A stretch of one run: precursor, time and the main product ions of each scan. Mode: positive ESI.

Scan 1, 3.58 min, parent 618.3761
m/z;相対強度
88.1124;23
228.2690;3
453.3325;7
462.2627;3
471.3422;10
480.2837;2
498.2870;4
515.3314;33
515.4080;2
531.2639;3
531.2919;3
559.1655;12
573.3184;2
618.3766;100

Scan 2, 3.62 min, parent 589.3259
m/z;相対強度
59.0629;24
119.0859;4
397.2022;11
411.1718;5
531.2703;78
576.3295;36
576.4067;7
576.4939;4
589.3236;100

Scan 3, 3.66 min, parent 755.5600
m/z;相対強度
126.0217;5
337.2523;8
355.2615;7
462.2656;30
480.2757;100
492.4012;4
498.2854;52
738.5286;33
755.5560;40

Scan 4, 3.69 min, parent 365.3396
m/z;相対強度
67.0584;11
109.1023;21
149.0609;4
264.1313;8
281.2130;5
282.1481;8
298.3102;100
323.1708;5
323.2018;7
332.2922;91
347.3060;5

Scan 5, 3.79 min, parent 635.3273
m/z;相対強度
163.1108;3
219.1716;5
271.2061;3
279.1141;3
361.0957;3
467.1374;7
523.1991;17
536.4047;51
579.2588;21
618.1728;7
635.3218;100

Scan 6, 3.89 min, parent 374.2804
m/z;相対強度
310.3086;100
319.3013;24
374.2795;48

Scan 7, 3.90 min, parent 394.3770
m/z;相対強度
59.0622;100
149.0219;7
150.0254;10
151.0276;13
152.0318;6
195.1216;8
336.3256;5
377.3181;5
381.2962;19
381.3816;35
394.3788;30

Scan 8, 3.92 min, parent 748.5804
m/z;相対強度
184.0723;4
358.3071;12
413.2648;100
517.3427;5
564.4360;61
748.5807;29

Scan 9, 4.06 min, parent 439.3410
m/z;相対強度
121.1000;8
127.0740;7
149.0232;7
239.1453;9
240.1506;16
315.3035;18
333.3154;28
351.3262;31
361.3070;10
379.3118;12
394.2985;17
395.3499;22
421.3288;7
439.3465;100

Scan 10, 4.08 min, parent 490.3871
m/z;相対強度
99.0950;4
100.1121;65
149.0214;5
351.3214;3
354.1269;4
371.2430;8
391.2809;6
439.3418;12
455.3417;3
490.3866;100

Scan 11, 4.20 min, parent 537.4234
m/z;相対強度
59.0618;23
361.1035;2
391.2508;2
417.1566;1
417.2995;1
433.2582;1
435.2878;2
451.2745;1
451.3149;1
477.3192;1
477.3417;2
479.3681;1
504.0989;1
537.4223;100

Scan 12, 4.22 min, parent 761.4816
m/z;相対強度
179.1059;4
184.0727;15
185.0757;3
219.1730;67
436.3409;3
537.4231;7
614.1835;3
688.4002;3
701.3905;3
744.4521;8
744.5636;3
761.4848;100

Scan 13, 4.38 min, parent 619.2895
m/z;相対強度
184.0714;10
562.4241;8
580.4310;100
619.2928;25

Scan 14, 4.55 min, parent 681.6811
m/z;相対強度
303.3043;6
321.3143;10
338.3409;31
344.3492;100
681.6824;25

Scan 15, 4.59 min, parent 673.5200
m/z;相対強度
149.0237;9
184.0724;52
279.1590;3
391.2875;11
394.2968;25
412.3097;4
419.1629;3
436.3094;31
436.3392;20
496.3671;3
671.3605;3
673.5276;100

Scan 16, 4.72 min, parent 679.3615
m/z;相対強度
59.0628;10
621.3079;1
643.2899;15
679.3616;100

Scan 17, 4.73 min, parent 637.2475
m/z;相対強度
335.1761;5
453.1196;5
509.1833;21
565.2442;17
620.4887;5
621.3093;100

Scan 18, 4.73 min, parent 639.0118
m/z;相対強度
223.0521;8
271.2064;6
279.1152;9
335.1778;11
336.1812;9
453.1228;12
454.1273;10
509.1844;38
510.1878;32
565.2470;23
566.2498;39
621.3073;39
622.3103;100
623.9393;6

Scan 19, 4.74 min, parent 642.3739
m/z;相対強度
223.0515;26
224.0551;11
272.2078;8
279.1140;20
280.1174;13
397.0587;9
453.1205;32
454.1253;40
509.1846;32
510.1874;100
566.2479;21
621.3094;8
622.3123;61
625.3190;66

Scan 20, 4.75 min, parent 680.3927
m/z;相対強度
59.0627;25
335.1754;5
453.1216;6
509.1838;24
565.2467;18
621.3090;100
622.3094;6
659.2621;67

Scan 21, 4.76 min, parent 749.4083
m/z;相対強度
129.1015;20
509.1828;8
565.2435;6
621.3077;100
722.4260;74
749.4010;17

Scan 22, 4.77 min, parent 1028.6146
m/z;相対強度
565.2465;7
621.3082;100
638.3338;41
866.5878;21
1028.6117;11

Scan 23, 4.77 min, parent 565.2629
m/z;相対強度
215.1415;4
223.0506;23
241.0618;5
271.2036;7
279.1132;16
335.1763;10
397.0567;6
453.1193;22
509.1824;100

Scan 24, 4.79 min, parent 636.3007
m/z;相対強度
184.0763;4
509.1870;8
565.2570;7
576.4420;10
594.4480;100
601.4750;7
602.4808;5
619.1762;6
619.2939;15
619.4379;6
621.3053;33

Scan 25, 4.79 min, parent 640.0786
m/z;相対強度
454.1246;4
510.1873;15
511.1898;20
566.2494;8
567.2523;18
622.3120;22
623.3134;100

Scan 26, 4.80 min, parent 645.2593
m/z;相対強度
455.1260;7
456.1307;6
511.1898;17
512.1926;24
567.2519;6
568.2563;16
623.3178;5
624.3161;100
641.3426;7

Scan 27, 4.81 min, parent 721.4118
m/z;相対強度
101.1071;11
645.2956;100
721.4098;64

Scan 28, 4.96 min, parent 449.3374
m/z;相対強度
59.0624;100
149.0231;29
167.0332;5
279.1573;7
391.2827;37
413.2653;68
436.3409;31
449.3364;51

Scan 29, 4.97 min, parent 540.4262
m/z;相対強度
327.2015;22
335.3264;15
375.3225;28
389.3384;14
391.3577;16
407.3525;29
417.3346;18
435.3497;38
449.3641;13
478.3882;24
495.3631;23
512.3343;17
512.4038;89
540.4265;100

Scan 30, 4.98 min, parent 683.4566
m/z;相対強度
59.0626;10
385.2937;3
505.3506;5
623.3137;14
625.4076;65
642.4349;24
643.2886;23
683.4608;100

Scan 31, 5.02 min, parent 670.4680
m/z;相対強度
105.0717;4
184.0721;14
352.2502;3
353.2555;3
385.2922;5
505.3527;3
573.4694;3
591.4857;14
608.4615;60
625.4082;28
653.4745;4
670.4650;100

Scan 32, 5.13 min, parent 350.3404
m/z;相対強度
86.0949;3
149.0233;18
173.0544;4
177.0415;5
195.0144;23
195.0537;7
219.0529;18
219.0675;6
237.0629;12
279.0926;57
305.9463;3
350.3409;100

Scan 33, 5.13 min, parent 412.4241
m/z;相対強度
57.0709;6
59.0620;27
175.1291;8
219.0552;9
237.0614;5
279.0923;24
279.1101;6
350.2157;22
350.2863;13
350.3394;100
350.3638;5
367.3717;7
395.2588;6
412.4215;11

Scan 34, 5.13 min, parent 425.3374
m/z;相対強度
88.1152;2
233.1725;4
279.0961;7
350.3413;39
395.2694;5
395.3901;6
408.3324;4
412.2858;8
412.3350;4
413.2704;25
425.3392;100

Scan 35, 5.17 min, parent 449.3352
m/z;相対強度
59.0626;100
149.0224;44
167.0317;7
279.1622;5
301.1387;7
391.2824;45
413.2660;59
413.2943;7
419.1604;5
419.3109;9
436.3420;48
449.3346;43

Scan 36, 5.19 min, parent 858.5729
m/z;相対強度
59.0623;5
184.0727;7
673.5161;13
697.5236;6
782.5634;82
858.5699;100

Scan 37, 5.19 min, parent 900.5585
m/z;相対強度
623.5021;26
673.5153;18
782.5717;26
796.4976;5
800.5722;5
842.5936;5
858.5732;100
900.5626;8

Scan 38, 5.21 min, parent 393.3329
m/z;相対強度
58.0733;5
71.0855;6
149.0233;76
150.0259;79
151.0270;45
167.0329;15
168.0365;6
169.0409;6
281.1663;6
336.2549;8
353.1777;7
353.2242;8
353.3584;65
393.3311;100

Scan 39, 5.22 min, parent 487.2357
m/z;相対強度
147.0184;7
147.1159;5
165.0300;8
229.0006;6
305.0304;5
361.0961;13
417.1554;100
419.3494;5
429.3685;7
445.3718;5
461.3980;14
487.2328;39

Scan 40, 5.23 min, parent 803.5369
m/z;相対強度
184.0717;27
391.2834;20
413.2644;98
780.5499;41
785.5853;24
798.4979;5
798.5563;100
803.5367;71

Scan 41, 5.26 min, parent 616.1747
m/z;相対強度
313.2713;1
352.3560;3
498.1498;2
557.1602;14
599.3708;1
599.4257;1
599.5009;19
616.1743;100

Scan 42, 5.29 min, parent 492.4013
m/z;相対強度
57.0726;4
74.1036;6
102.1281;100
149.0187;13
251.0461;4
363.1711;34
419.2452;9
475.2935;63
492.3990;26

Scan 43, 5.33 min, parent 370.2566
m/z;相対強度
118.9169;10
149.0212;58
162.9487;9
183.0343;13
191.0567;10
195.0174;41
198.9691;11
209.0749;15
216.9755;15
219.0578;66
237.0975;11
262.2496;21
279.0930;100
353.3463;43

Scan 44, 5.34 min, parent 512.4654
m/z;相対強度
85.0280;3
101.0642;2
133.0831;2
149.0227;32
149.0452;2
167.0327;8
327.2032;17
391.2812;38
391.3077;3
436.2948;6
436.3393;44
436.3701;5
512.4656;100

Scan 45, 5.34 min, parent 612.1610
m/z;相対強度
159.0183;9
159.0793;26
223.0620;20
225.0414;11
281.0481;11
297.0811;46
299.0604;78
355.0688;59
373.0809;15
436.3434;8
512.4625;31
523.2586;100
595.1404;24
612.1659;39

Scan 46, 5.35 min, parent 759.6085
m/z;相対強度
184.0724;40
524.4999;5
648.4907;7
701.5565;100
707.5614;21

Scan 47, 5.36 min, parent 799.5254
m/z;相対強度
149.0232;1
184.0725;10
217.1586;2
219.1733;3
391.2840;4
392.2855;4
444.2181;1
462.2267;1
650.4128;1
680.4270;1
701.5562;28
759.5739;21
781.5566;1
799.5245;100

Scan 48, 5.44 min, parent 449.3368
m/z;相対強度
59.0623;28
301.1403;5
413.2660;100
449.3397;17

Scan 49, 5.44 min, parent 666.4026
m/z;相対強度
621.3440;100
653.4345;13

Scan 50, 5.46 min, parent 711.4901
m/z;相対強度
59.0621;5
184.0726;30
528.4799;2
652.4667;3
701.5567;45
711.4930;100

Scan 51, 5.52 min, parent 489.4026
m/z;相対強度
59.0628;26
71.0998;2
165.0899;1
251.1965;2
353.1310;6
429.3763;7
472.3296;2
489.3997;100

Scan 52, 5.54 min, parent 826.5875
m/z;相対強度
184.0723;29
643.4669;7
767.4619;5
778.2264;9
778.5320;100
808.5806;35
826.5893;38

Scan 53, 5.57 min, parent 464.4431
m/z;相対強度
149.0219;5
165.0898;11
429.3716;100
447.3457;19

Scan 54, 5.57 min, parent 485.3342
m/z;相対強度
59.0635;7
252.2719;6
264.2685;46
282.2799;7
283.1864;4
429.3714;100
447.3397;17
464.4431;37
482.4113;7
482.4569;8
485.3401;35

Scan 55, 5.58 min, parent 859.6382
m/z;相対強度
184.0719;20
413.2640;100
469.3235;8
469.3603;11
645.4788;7
754.5347;81
786.5198;7
786.5947;76
859.6361;27

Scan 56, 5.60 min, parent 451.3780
m/z;相対強度
57.0717;8
151.0736;17
165.0897;23
177.0900;15
265.1777;11
279.1935;12
288.2329;7
307.2268;10
350.3409;27
373.3086;17
391.3217;28
400.3539;100
409.3255;30
451.3772;69

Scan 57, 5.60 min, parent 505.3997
m/z;相対強度
59.0618;78
165.0899;35
177.0900;12
185.0982;10
219.1365;11
321.2397;22
335.2526;10
373.2959;13
391.3215;23
400.3538;63
409.3320;58
451.3534;11
451.3766;71
505.3994;100

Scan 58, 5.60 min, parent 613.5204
m/z;相対強度
297.0895;12
298.0809;9
327.2858;12
335.2544;4
400.3582;20
409.3326;20
451.2332;5
451.3761;47
505.3611;5
505.3975;26
505.4198;10
505.4385;21
596.1357;6
613.5148;100

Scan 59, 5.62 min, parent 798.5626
m/z;相対強度
149.0217;7
184.0722;16
391.2831;19
593.4476;7
613.4767;6
717.4390;5
737.4694;9
774.5604;16
776.2236;5
776.5164;37
796.5413;79
798.5568;100

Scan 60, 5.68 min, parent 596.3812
m/z;相対強度
327.0786;14
383.1390;25
439.2009;74
495.2651;42
551.3241;100
568.3509;7
596.3835;34

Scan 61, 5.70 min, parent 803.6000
m/z;相対強度
184.0733;7
219.1743;100
220.1779;82
221.1803;22
730.4645;5
780.5507;17
786.5305;34

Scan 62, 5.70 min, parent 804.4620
m/z;相対強度
184.0732;100
219.1745;65
220.1776;63
221.1806;23
787.5340;14
801.9807;6

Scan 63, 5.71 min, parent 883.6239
m/z;相対強度
100.1121;4
842.5753;100
871.6165;69
883.6224;48

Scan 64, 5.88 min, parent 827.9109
m/z;相対強度
184.0725;89
645.4791;8
756.5511;100
769.4753;8
809.5852;32

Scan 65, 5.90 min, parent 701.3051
m/z;相対強度
184.0733;17
250.2523;10
341.3067;10
506.4891;10
627.5303;100
668.5448;20
686.5642;13

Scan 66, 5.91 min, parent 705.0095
m/z;相対強度
184.0732;100
185.0759;19

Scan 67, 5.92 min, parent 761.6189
m/z;相対強度
184.0725;33
542.4892;22
666.4796;29
703.5735;100
725.5553;53

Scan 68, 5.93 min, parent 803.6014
m/z;相対強度
184.0725;42
703.5721;35
725.5495;2
761.5962;9
803.6031;100

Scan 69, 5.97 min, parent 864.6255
m/z;相対強度
184.0724;11
806.5677;100
864.6195;17

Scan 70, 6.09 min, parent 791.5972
m/z;相対強度
184.0728;39
369.3511;9
370.3541;9
404.3882;3
405.3895;3
608.4702;3
719.4636;2
729.5861;9
732.4643;4
733.5554;5
745.4753;2
778.5348;13
779.5352;2
791.5889;100

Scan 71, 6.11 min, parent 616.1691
m/z;相対強度
161.1315;4
175.1459;3
243.2081;3
259.2401;3
369.3508;58
557.1676;11
616.1730;100

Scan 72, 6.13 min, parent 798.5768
m/z;相対強度
184.0727;23
756.5471;9
794.5659;100

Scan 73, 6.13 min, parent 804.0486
m/z;相対強度
184.0723;20
756.5509;10
794.5680;100
798.5657;6
798.6038;26

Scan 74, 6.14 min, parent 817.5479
m/z;相対強度
184.0725;31
550.3273;4
645.4809;11
769.4802;14
794.5667;21
798.5961;7
804.5496;14
806.5663;100
807.5712;23
808.5782;5

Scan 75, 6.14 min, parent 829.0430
m/z;相対強度
146.9809;5
184.0725;18
623.5037;8
645.4847;83
646.4851;49
769.4767;74
770.4798;71
794.5670;8
798.6016;4
806.5685;100
807.5664;26
808.5728;6
817.5975;15

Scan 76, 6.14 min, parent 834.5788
m/z;相対強度
184.0725;17
185.0768;3
645.4833;16
646.4874;19
769.4789;14
770.4804;18
806.5692;5
828.5480;50
829.5514;83
834.5906;100

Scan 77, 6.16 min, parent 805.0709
m/z;相対強度
184.0734;100
732.5519;98

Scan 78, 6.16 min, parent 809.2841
m/z;相対強度
184.0733;100
185.0761;29
186.0773;16
806.5657;8
806.9783;4

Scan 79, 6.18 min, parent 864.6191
m/z;相対強度
184.0729;17
806.5684;100
856.5835;36
864.6199;16

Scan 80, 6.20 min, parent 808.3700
m/z;相対強度
124.9995;5
184.0728;100
185.0756;38
186.0772;16
805.9841;10

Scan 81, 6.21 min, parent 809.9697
m/z;相対強度
184.0730;100
185.0758;31
186.0770;19

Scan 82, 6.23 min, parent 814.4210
m/z;相対強度
184.0728;35
185.0753;6
186.0765;4
673.5152;7
806.5652;100
809.5778;95
810.5799;27

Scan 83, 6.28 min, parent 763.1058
m/z;相対強度
124.9992;6
184.0727;100
185.0750;7
186.0765;5
496.3403;4
758.5670;48

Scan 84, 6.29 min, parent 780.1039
m/z;相対強度
184.0725;76
185.0755;10
597.4828;17
721.4744;21
758.5667;75
759.5705;100
760.5718;59
761.5810;5
762.5790;34
763.5839;23

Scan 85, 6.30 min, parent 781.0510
m/z;相対強度
146.9803;7
184.0725;100
185.0752;7
575.5005;11
597.4811;33
598.4868;18
621.4824;5
721.4755;32
722.4791;20
758.5673;64
759.5704;68
760.5719;44
761.5798;17
762.5840;6

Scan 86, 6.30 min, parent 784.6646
m/z;相対強度
124.9995;4
184.0729;100
185.0757;43
186.0773;19
782.0594;9

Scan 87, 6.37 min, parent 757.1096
m/z;相対強度
184.0721;69
579.5306;100
755.5964;8

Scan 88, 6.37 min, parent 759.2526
m/z;相対強度
124.9996;9
184.0723;100
184.9594;6
185.0745;25
757.1377;13

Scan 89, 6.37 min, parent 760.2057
m/z;相対強度
124.9998;5
184.0728;100
185.0757;32
186.0772;9
758.1354;4

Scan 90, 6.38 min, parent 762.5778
m/z;相対強度
184.0729;24
185.0756;10
186.0774;8
187.0808;2
762.5814;100

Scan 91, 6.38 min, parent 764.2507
m/z;相対強度
184.0722;7
579.5323;100
623.5006;68
761.5746;9
762.5784;67

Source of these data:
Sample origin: Mus musculus
Study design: Mouse dams were fed control, Mediterranean or Western high-fat diets, with or without bisphenol A, before and during pregnancy and lactation. Offspring were weaned onto control diet and their plasma was profiled by untargeted LC-MS at 10 months. The study asks whether prenatal diet affects metabolic programming.
Preparation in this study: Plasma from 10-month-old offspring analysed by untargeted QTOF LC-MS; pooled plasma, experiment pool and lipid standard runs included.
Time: 10 months
Treatment: maternal Mediterranean diet plus BPA
Material: plasma
Data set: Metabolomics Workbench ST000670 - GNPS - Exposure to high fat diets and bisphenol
